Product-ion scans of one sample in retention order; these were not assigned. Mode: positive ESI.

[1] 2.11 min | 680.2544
peak_list = {337.104: 472, 338.104: 73, 365.135: 999, 366.140: 219, 367.141: 70}

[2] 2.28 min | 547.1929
peak_list = {149.059: 38, 160.989: 44, 187.028: 43, 233.079: 116, 325.891: 44, 334.045: 30, 337.103: 999, 338.108: 371, 385.090: 34, 399.062: 34, 407.066: 58}

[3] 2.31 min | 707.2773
peak_list = {183.096: 59, 233.082: 56, 249.154: 53, 300.133: 46, 337.113: 119, 339.104: 57, 365.136: 999, 366.143: 111, 367.154: 65, 388.978: 49, 407.084: 93, 426.774: 45, 443.060: 58, 446.023: 45, 477.549: 57, 497.089: 52, 616.863: 45, 637.484: 60, 672.750: 45}

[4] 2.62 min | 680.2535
peak_list = {337.103: 426, 338.108: 85, 365.134: 999, 366.137: 279, 367.139: 51}

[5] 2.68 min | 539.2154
peak_list = {149.059: 68, 182.885: 65, 198.085: 83, 225.076: 71, 225.105: 259, 227.084: 88, 315.061: 59, 323.007: 80, 323.994: 79, 336.994: 60, 337.102: 999, 337.161: 101, 338.112: 230, 340.213: 70, 351.897: 63, 365.144: 78, 376.757: 56, 393.904: 68, 429.294: 60, 445.121: 58, 454.277: 57, 464.043: 71, 476.530: 66, 479.021: 72, 480.486: 100, 499.061: 70, 519.010: 60, 523.093: 70}

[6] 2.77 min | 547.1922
peak_list = {233.082: 225, 337.103: 999, 338.109: 105, 365.141: 39}

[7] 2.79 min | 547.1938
peak_list = {233.078: 136, 337.103: 999, 338.106: 189}

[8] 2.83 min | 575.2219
peak_list = {191.055: 62, 210.978: 44, 227.094: 53, 233.075: 71, 261.110: 520, 262.112: 69, 265.049: 53, 266.063: 53, 303.005: 68, 313.135: 45, 337.102: 527, 338.104: 95, 339.127: 72, 350.034: 40, 364.939: 39, 365.133: 999, 366.135: 338, 376.072: 46, 377.089: 60, 381.100: 39, 392.838: 44, 408.995: 52, 415.122: 39, 435.087: 48, 436.910: 39, 549.088: 41, 550.881: 55, 554.217: 50}

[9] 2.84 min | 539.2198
peak_list = {95.050: 71, 136.004: 55, 201.072: 64, 224.096: 63, 225.111: 247, 225.144: 70, 244.976: 48, 249.041: 54, 251.123: 59, 260.090: 50, 285.069: 54, 285.194: 69, 301.065: 73, 303.035: 67, 304.116: 61, 314.063: 56, 329.073: 49, 329.152: 47, 337.103: 999, 338.106: 376, 339.115: 47, 362.019: 80, 364.089: 58, 398.078: 51, 432.896: 51, 447.004: 49, 464.854: 70, 497.085: 50}

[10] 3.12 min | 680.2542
peak_list = {337.104: 455, 338.106: 89, 365.134: 999, 366.138: 204}

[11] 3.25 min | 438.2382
peak_list = {136.047: 64, 139.039: 117, 139.073: 85, 158.907: 62, 162.979: 67, 167.069: 75, 181.051: 72, 182.054: 71, 213.051: 68, 214.086: 65, 215.025: 67, 225.049: 67, 226.060: 88, 231.991: 76, 235.093: 74, 241.098: 64, 249.111: 127, 252.036: 60, 265.104: 70, 277.055: 60, 281.125: 62, 301.976: 93, 338.102: 63, 352.895: 67, 393.086: 63, 401.062: 77, 432.893: 65, 438.237: 999}

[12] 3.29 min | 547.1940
peak_list = {180.074: 32, 181.052: 50, 194.063: 35, 233.078: 198, 337.104: 999, 338.109: 202, 339.121: 31, 365.132: 32, 399.064: 38}

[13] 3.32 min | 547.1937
peak_list = {105.033: 43, 233.076: 157, 337.106: 999, 338.105: 318, 365.140: 52}

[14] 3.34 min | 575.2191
peak_list = {89.061: 69, 105.034: 75, 149.052: 68, 151.034: 86, 161.058: 85, 162.059: 69, 183.100: 69, 233.078: 302, 261.108: 550, 263.121: 82, 287.055: 113, 296.867: 95, 307.157: 70, 333.254: 76, 337.102: 999, 338.104: 511, 339.135: 66, 351.074: 66, 357.093: 74, 364.993: 88, 365.132: 963, 366.140: 300, 367.148: 98, 371.081: 100, 386.975: 77, 389.114: 75, 443.057: 70, 559.157: 66}

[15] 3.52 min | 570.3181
peak_list = {105.040: 40, 149.053: 39, 155.068: 30, 163.072: 44, 171.083: 51, 181.048: 158, 184.088: 37, 205.083: 31, 221.116: 56, 225.096: 41, 230.145: 43, 233.074: 36, 237.069: 30, 243.046: 36, 249.110: 502, 250.114: 40, 253.142: 33, 259.065: 31, 286.011: 33, 311.172: 32, 337.106: 67, 340.063: 30, 342.146: 39, 356.091: 33, 451.093: 44, 469.031: 33, 482.251: 46, 570.316: 999}

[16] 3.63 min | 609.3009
peak_list = {133.086: 39, 267.155: 999, 268.158: 134, 293.134: 30, 365.135: 125}

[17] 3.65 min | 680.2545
peak_list = {337.102: 469, 338.108: 99, 365.135: 999, 366.137: 198, 367.140: 42}

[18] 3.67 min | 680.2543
peak_list = {337.103: 578, 338.109: 102, 365.134: 999, 366.137: 243}

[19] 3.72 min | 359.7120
peak_list = {105.033: 835, 106.036: 57, 121.062: 37, 140.048: 31, 149.058: 32, 149.073: 32, 160.038: 57, 163.075: 999, 163.116: 44, 164.082: 133, 164.122: 34, 166.088: 31, 181.048: 219, 193.157: 39, 215.019: 78, 238.041: 39, 258.999: 31, 305.147: 32, 307.084: 38, 315.151: 34, 338.167: 46}

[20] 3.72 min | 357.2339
peak_list = {99.031: 68, 105.035: 999, 106.033: 68, 117.069: 74, 163.076: 862, 165.058: 63, 193.065: 84, 195.117: 82, 198.940: 79, 214.993: 74, 215.020: 223, 238.037: 103, 251.081: 79, 259.011: 99, 259.094: 77, 261.131: 78, 281.114: 73, 284.052: 80, 294.145: 68, 297.124: 103, 298.081: 73, 298.927: 84, 301.183: 70, 304.121: 79, 317.062: 84, 332.218: 83, 351.155: 70, 355.288: 76}

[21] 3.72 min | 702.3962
peak_list = {105.034: 92, 119.084: 84, 143.087: 88, 163.074: 447, 164.076: 167, 181.050: 71, 190.127: 67, 219.104: 93, 220.891: 82, 299.165: 81, 306.183: 79, 337.100: 80, 338.108: 76, 341.167: 66, 350.028: 79, 359.018: 84, 365.133: 408, 387.016: 80, 389.108: 98, 391.171: 99, 406.896: 67, 422.071: 74, 460.090: 74, 485.003: 71, 508.675: 78, 560.108: 68, 698.882: 89, 702.396: 999}

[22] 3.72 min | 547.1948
peak_list = {233.078: 167, 307.143: 40, 337.103: 999, 338.106: 220, 339.109: 30, 365.120: 33}

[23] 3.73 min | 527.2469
peak_list = {93.033: 70, 108.082: 75, 109.032: 78, 123.049: 93, 151.079: 74, 169.052: 72, 171.063: 67, 181.050: 999, 185.082: 152, 199.062: 174, 201.085: 77, 202.098: 68, 203.014: 73, 215.085: 77, 219.102: 154, 265.036: 67, 271.059: 77, 289.059: 143, 291.054: 95, 295.100: 101, 335.090: 80, 337.108: 106, 343.099: 67, 360.009: 84, 363.106: 85, 381.785: 67, 410.001: 85, 527.242: 688}

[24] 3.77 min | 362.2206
peak_list = {102.065: 66, 105.034: 798, 106.037: 84, 107.041: 36, 137.060: 53, 149.058: 49, 150.068: 32, 155.030: 32, 163.074: 999, 164.077: 156, 181.049: 37, 197.007: 30, 215.023: 84, 231.135: 31, 243.102: 46, 263.072: 44, 321.114: 31, 335.154: 34, 344.183: 38, 345.163: 32}

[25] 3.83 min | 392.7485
peak_list = {89.054: 465, 106.032: 379, 118.068: 432, 119.087: 449, 120.088: 367, 133.085: 848, 135.115: 457, 137.060: 999, 152.020: 371, 163.076: 530, 167.070: 824, 168.062: 351, 178.104: 424, 195.124: 351, 215.060: 326, 223.130: 351, 229.108: 400, 233.081: 375, 235.016: 347, 236.082: 342, 242.095: 534, 248.077: 444, 265.094: 489, 288.083: 453, 329.146: 689, 339.033: 379, 347.171: 424, 391.206: 342}

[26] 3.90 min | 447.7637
peak_list = {89.057: 370, 102.065: 349, 117.096: 172, 127.040: 314, 131.097: 180, 133.086: 999, 153.090: 177, 155.107: 155, 177.110: 702, 179.069: 158, 181.046: 289, 184.135: 193, 210.111: 394, 218.101: 156, 221.143: 434, 231.091: 161, 233.078: 326, 236.089: 187, 260.174: 161, 263.096: 172, 283.174: 225, 303.128: 207, 327.100: 252, 342.083: 260, 345.061: 192, 354.155: 214, 361.027: 190, 407.059: 160}

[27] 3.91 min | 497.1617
peak_list = {107.062: 87, 108.053: 88, 110.093: 118, 133.063: 131, 151.045: 102, 169.048: 95, 181.050: 129, 187.105: 130, 208.055: 87, 213.075: 97, 230.097: 135, 245.074: 190, 247.103: 86, 249.118: 91, 258.082: 96, 263.075: 139, 289.135: 104, 314.075: 99, 320.899: 89, 325.082: 170, 337.101: 213, 357.204: 85, 367.091: 93, 385.093: 86, 399.184: 155, 437.145: 131, 445.904: 106, 497.157: 999}

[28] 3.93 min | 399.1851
peak_list = {153.019: 40, 175.083: 44, 191.036: 49, 191.075: 164, 192.079: 37, 193.068: 201, 194.072: 77, 195.068: 49, 203.111: 68, 204.069: 43, 209.052: 52, 211.086: 268, 212.090: 51, 215.026: 44, 229.092: 999, 230.055: 40, 230.094: 272, 231.087: 102, 247.100: 619, 248.103: 191, 249.112: 44, 263.078: 75, 270.119: 42, 359.195: 38, 381.173: 78, 382.164: 57, 383.177: 62, 399.184: 208}

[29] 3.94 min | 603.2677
peak_list = {106.038: 53, 151.037: 69, 202.067: 56, 227.057: 127, 245.068: 388, 257.948: 64, 260.986: 59, 261.108: 156, 262.113: 94, 263.078: 692, 264.087: 69, 279.117: 57, 281.093: 100, 289.097: 59, 291.117: 83, 337.108: 112, 365.135: 536, 366.137: 90, 415.163: 999, 416.161: 297, 417.163: 141, 433.178: 79, 434.175: 69, 489.206: 64, 517.173: 57, 569.199: 76, 601.247: 64, 601.281: 49}

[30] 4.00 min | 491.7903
peak_list = {89.061: 286, 123.042: 63, 124.080: 104, 133.085: 999, 134.089: 102, 142.094: 57, 146.093: 91, 155.098: 92, 164.099: 56, 166.090: 184, 175.101: 123, 177.111: 477, 195.119: 81, 210.116: 57, 217.109: 53, 220.130: 57, 221.136: 244, 233.078: 70, 265.168: 54, 281.144: 54, 283.172: 87, 319.102: 72, 323.076: 55, 337.102: 56, 353.213: 64, 358.162: 56, 479.231: 54, 490.231: 64}

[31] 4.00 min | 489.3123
peak_list = {89.061: 377, 105.067: 86, 107.048: 83, 107.073: 115, 121.061: 86, 133.086: 999, 155.100: 125, 173.079: 160, 177.111: 460, 178.118: 99, 179.128: 125, 208.127: 101, 219.124: 93, 221.137: 455, 239.115: 90, 239.145: 178, 252.157: 86, 254.147: 123, 261.113: 84, 265.166: 109, 268.180: 87, 277.142: 85, 279.118: 184, 283.170: 269, 327.207: 131, 355.094: 86, 487.258: 99, 487.764: 101}

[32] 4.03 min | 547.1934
peak_list = {181.049: 107, 233.078: 109, 337.103: 999, 338.107: 193, 339.110: 41}

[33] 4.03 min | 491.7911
peak_list = {133.085: 95, 149.061: 77, 177.114: 77, 181.049: 897, 182.051: 73, 185.080: 222, 215.024: 100, 215.047: 88, 233.078: 181, 251.073: 172, 267.053: 470, 269.083: 113, 279.072: 754, 279.153: 108, 280.074: 436, 281.067: 374, 281.135: 162, 283.080: 95, 283.148: 120, 285.064: 524, 287.065: 128, 296.071: 122, 303.030: 289, 309.066: 93, 388.108: 999, 389.111: 181, 403.094: 89, 465.108: 124}

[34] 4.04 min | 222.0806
peak_list = {77.035: 32, 105.033: 686, 106.036: 64, 119.032: 31, 147.052: 46, 149.058: 167, 163.024: 170, 164.026: 32, 165.021: 48, 165.063: 41, 173.019: 33, 181.034: 247, 182.036: 55, 189.044: 41, 199.044: 999, 200.046: 239, 201.043: 242, 207.049: 77}

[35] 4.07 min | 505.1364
peak_list = {160.990: 141, 179.001: 203, 181.043: 64, 197.011: 377, 198.018: 34, 215.022: 779, 216.029: 46, 233.033: 75, 233.078: 120, 234.082: 31, 241.038: 37, 249.041: 228, 250.043: 31, 267.052: 735, 268.057: 88, 285.064: 999, 286.066: 148, 287.070: 37, 295.047: 858, 295.148: 152, 295.180: 33, 296.053: 108, 297.151: 31, 307.027: 44, 311.079: 31, 313.059: 573, 314.059: 48, 316.035: 32}

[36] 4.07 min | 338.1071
peak_list = {105.033: 940, 106.036: 156, 145.018: 85, 149.059: 200, 160.991: 316, 163.027: 147, 164.984: 55, 179.000: 378, 180.005: 93, 181.037: 192, 182.040: 59, 197.012: 436, 198.014: 100, 199.044: 71, 201.004: 57, 207.053: 74, 215.022: 999, 216.024: 206, 217.024: 74, 219.014: 103, 225.062: 67, 233.029: 64, 249.045: 66, 267.051: 125, 268.054: 60, 271.041: 53, 285.064: 251, 286.063: 95}

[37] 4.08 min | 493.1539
peak_list = {105.028: 63, 149.061: 57, 181.050: 457, 185.081: 140, 211.075: 59, 215.017: 90, 227.063: 84, 233.072: 84, 249.039: 128, 267.053: 569, 272.086: 56, 279.070: 70, 280.072: 131, 281.070: 144, 281.131: 76, 282.061: 74, 283.050: 51, 283.149: 62, 285.019: 291, 285.061: 999, 286.058: 54, 299.075: 73, 303.029: 798, 304.034: 125, 311.078: 75, 321.045: 77, 388.107: 341, 459.131: 219}

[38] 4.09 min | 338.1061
peak_list = {77.039: 132, 105.032: 831, 106.037: 157, 145.019: 74, 149.059: 235, 150.064: 131, 160.989: 244, 161.993: 165, 163.026: 117, 165.990: 87, 179.002: 104, 180.001: 74, 181.042: 76, 197.011: 525, 198.015: 350, 199.044: 357, 202.010: 187, 215.022: 999, 216.026: 311, 219.014: 187, 225.055: 93, 230.075: 110, 231.070: 105, 249.043: 88, 267.051: 240, 269.087: 83, 285.059: 126, 286.066: 115}

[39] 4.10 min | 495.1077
peak_list = {105.033: 61, 107.049: 59, 125.055: 54, 133.068: 52, 149.063: 52, 151.039: 999, 152.042: 73, 153.053: 142, 154.062: 80, 169.049: 90, 178.999: 82, 185.079: 250, 197.010: 320, 215.021: 322, 216.032: 56, 241.034: 70, 247.099: 57, 249.043: 135, 267.051: 638, 274.089: 44, 275.088: 61, 279.139: 48, 280.137: 55, 285.063: 600, 285.125: 58, 295.079: 95, 303.029: 117, 305.027: 74}

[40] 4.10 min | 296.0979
peak_list = {105.034: 276, 106.036: 112, 107.045: 50, 117.061: 53, 123.118: 68, 131.051: 53, 133.066: 99, 141.067: 52, 150.041: 54, 151.037: 111, 160.993: 336, 163.028: 70, 178.999: 217, 180.005: 52, 197.013: 279, 198.013: 69, 207.069: 53, 209.086: 58, 211.075: 90, 215.022: 999, 217.046: 59, 218.068: 88, 218.999: 60, 233.033: 186, 235.125: 78, 247.086: 59, 269.089: 53, 285.066: 146}

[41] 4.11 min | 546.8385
peak_list = {233.076: 111, 337.103: 999, 338.105: 189}

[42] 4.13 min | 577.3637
peak_list = {133.085: 161, 177.112: 104, 221.133: 45, 233.076: 54, 261.110: 38, 337.104: 123, 365.134: 999, 366.136: 200}

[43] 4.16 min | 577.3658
peak_list = {133.084: 42, 177.112: 60, 233.077: 107, 261.106: 47, 263.089: 121, 337.103: 289, 338.109: 95, 365.135: 999, 366.137: 271, 367.143: 32}

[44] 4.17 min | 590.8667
peak_list = {87.042: 82, 89.058: 216, 133.085: 634, 139.037: 86, 147.068: 85, 161.130: 94, 166.083: 100, 177.110: 518, 205.145: 89, 210.123: 112, 221.138: 114, 239.155: 90, 243.149: 99, 271.170: 90, 277.105: 999, 277.143: 201, 279.064: 96, 283.174: 85, 284.867: 98, 303.011: 85, 337.104: 794, 338.110: 153, 365.136: 602, 366.145: 189, 374.071: 90, 395.046: 100, 588.848: 99, 589.308: 86}

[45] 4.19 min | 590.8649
peak_list = {87.043: 44, 87.055: 31, 89.058: 35, 133.085: 77, 177.111: 60, 178.114: 30, 221.142: 39, 275.088: 32, 277.104: 999, 278.106: 161, 279.168: 52, 283.178: 31, 337.105: 236, 337.158: 47, 338.102: 52, 351.176: 31, 365.137: 239, 366.141: 43, 468.053: 31, 488.227: 33, 561.159: 30, 587.722: 37, 589.296: 36}

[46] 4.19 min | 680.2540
peak_list = {337.104: 593, 338.106: 100, 365.134: 999, 366.139: 205, 367.141: 48}

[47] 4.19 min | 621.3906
peak_list = {89.060: 342, 113.061: 82, 133.085: 604, 134.103: 73, 144.079: 77, 155.104: 76, 166.091: 110, 177.112: 635, 183.068: 67, 210.114: 92, 221.138: 402, 223.122: 68, 232.123: 84, 265.161: 70, 277.103: 999, 278.108: 237, 279.159: 107, 281.150: 75, 283.174: 123, 307.167: 87, 309.149: 73, 337.102: 267, 365.133: 164, 395.157: 75, 419.263: 112, 435.224: 107, 481.253: 66, 619.343: 128}

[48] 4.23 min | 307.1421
peak_list = {105.033: 38, 155.039: 106, 156.039: 32, 173.047: 267, 191.060: 309, 209.068: 999, 210.075: 76, 227.079: 110}

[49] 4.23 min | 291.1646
peak_list = {105.037: 54, 139.057: 68, 155.037: 53, 157.071: 116, 158.072: 44, 168.068: 37, 173.048: 63, 175.080: 157, 177.079: 48, 182.132: 35, 191.059: 113, 193.093: 999, 194.095: 159, 195.090: 227, 197.011: 50, 199.066: 38, 209.065: 145, 213.093: 57, 215.022: 35, 218.107: 45, 227.079: 53, 229.067: 60, 231.104: 140, 255.139: 66, 256.147: 42, 273.152: 160, 274.153: 114, 275.145: 38}

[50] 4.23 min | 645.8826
peak_list = {89.059: 190, 101.059: 194, 102.064: 129, 133.085: 999, 144.074: 137, 149.060: 946, 155.105: 148, 166.090: 139, 177.115: 690, 178.112: 313, 188.104: 289, 197.095: 123, 210.109: 135, 221.141: 290, 237.149: 131, 265.163: 166, 277.104: 222, 283.175: 284, 284.178: 149, 315.121: 249, 329.095: 131, 337.104: 421, 365.131: 189, 365.193: 140, 634.876: 197, 635.390: 148, 637.380: 215, 645.884: 231}

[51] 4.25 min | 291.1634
peak_list = {113.082: 50, 117.070: 36, 127.011: 49, 128.107: 39, 137.056: 35, 139.058: 89, 141.089: 34, 148.941: 34, 154.046: 35, 157.069: 113, 158.072: 77, 173.046: 43, 175.081: 155, 191.060: 67, 193.092: 999, 194.093: 198, 195.089: 121, 209.069: 207, 210.133: 42, 215.017: 77, 223.071: 36, 231.105: 70, 232.110: 52, 233.112: 63, 255.145: 92, 273.150: 111, 274.153: 80, 275.148: 49}

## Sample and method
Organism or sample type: Homo sapiens
MS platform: maXis
Study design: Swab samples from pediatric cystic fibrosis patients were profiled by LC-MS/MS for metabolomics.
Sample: method: maXis LC-MS/MS; clinical group: pediatric cystic fibrosis
Title: Pediatric CF samples
Tags: Cystic fibrosis, pediatric
